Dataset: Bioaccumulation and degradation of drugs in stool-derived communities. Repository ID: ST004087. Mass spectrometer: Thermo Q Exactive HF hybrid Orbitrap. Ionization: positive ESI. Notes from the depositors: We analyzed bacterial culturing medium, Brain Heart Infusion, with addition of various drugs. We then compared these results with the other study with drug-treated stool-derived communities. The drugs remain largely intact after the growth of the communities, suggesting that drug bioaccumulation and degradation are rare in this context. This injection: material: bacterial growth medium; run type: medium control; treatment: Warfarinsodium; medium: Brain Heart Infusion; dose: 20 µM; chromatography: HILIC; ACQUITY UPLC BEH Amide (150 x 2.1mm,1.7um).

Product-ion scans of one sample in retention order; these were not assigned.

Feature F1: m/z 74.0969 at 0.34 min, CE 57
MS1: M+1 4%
64.6434|1
74.0970|100

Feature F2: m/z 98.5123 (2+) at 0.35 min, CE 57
50.2823|8
50.5937|5
55.9350|24
56.9428|100
57.1862|5
57.9355|17
72.9377|87
73.9380|6
87.0045|35
88.4591|6
90.9481|27
113.9642|16
131.9746|13
156.2025|6

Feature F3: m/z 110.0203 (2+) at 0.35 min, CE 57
55.2952|8
68.7744|10
70.9745|7
72.9376|13
83.9436|8
87.0045|100
96.0099|20
97.8591|9
113.9640|30
124.9126|8
131.9750|13
142.9377|8
216.3714|8

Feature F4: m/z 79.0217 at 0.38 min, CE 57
61.0113|22
62.0190|6
62.9905|4
63.9983|100
79.0217|94

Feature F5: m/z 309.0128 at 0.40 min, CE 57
65.0391|4
95.0495|4
121.0287|10
147.0806|16
155.0854|3
163.0391|100
183.0807|7
191.0339|15
223.0756|4
251.0704|64

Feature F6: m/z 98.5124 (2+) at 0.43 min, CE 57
55.9349|28
56.9428|100
68.3109|10
72.9376|82
75.7813|12
75.8005|12
81.5973|11
87.0043|31
90.9482|42
113.9639|32
128.2247|12
130.0908|12
131.9751|13
166.7731|14
180.4725|13

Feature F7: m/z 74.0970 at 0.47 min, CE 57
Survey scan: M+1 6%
56.0501|2
57.0341|1
57.0705|1
74.0970|100

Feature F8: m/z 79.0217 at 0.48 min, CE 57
61.0112|24
62.0191|7
62.9905|4
63.9983|100
79.0217|94

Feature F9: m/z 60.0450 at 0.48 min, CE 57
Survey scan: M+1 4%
60.0450|100
60.0814|1

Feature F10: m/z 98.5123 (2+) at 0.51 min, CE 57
53.0395|7
54.9904|6
55.0548|12
55.9350|28
56.9429|75
57.0453|6
57.9354|9
60.7332|6
70.0657|24
72.9377|100
87.0047|17
90.9482|55
108.9590|9
113.9643|21
117.4321|5
126.9956|5
131.9745|15

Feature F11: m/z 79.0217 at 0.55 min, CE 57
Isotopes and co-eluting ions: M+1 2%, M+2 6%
61.0112|23
62.0190|7
62.9905|4
63.9983|100
79.0217|98

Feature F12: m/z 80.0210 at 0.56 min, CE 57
62.0106|10
62.0145|27
62.9905|2
63.0184|3
63.0224|8
63.9983|63
64.9977|42
65.0016|53
80.0210|25
80.0250|100
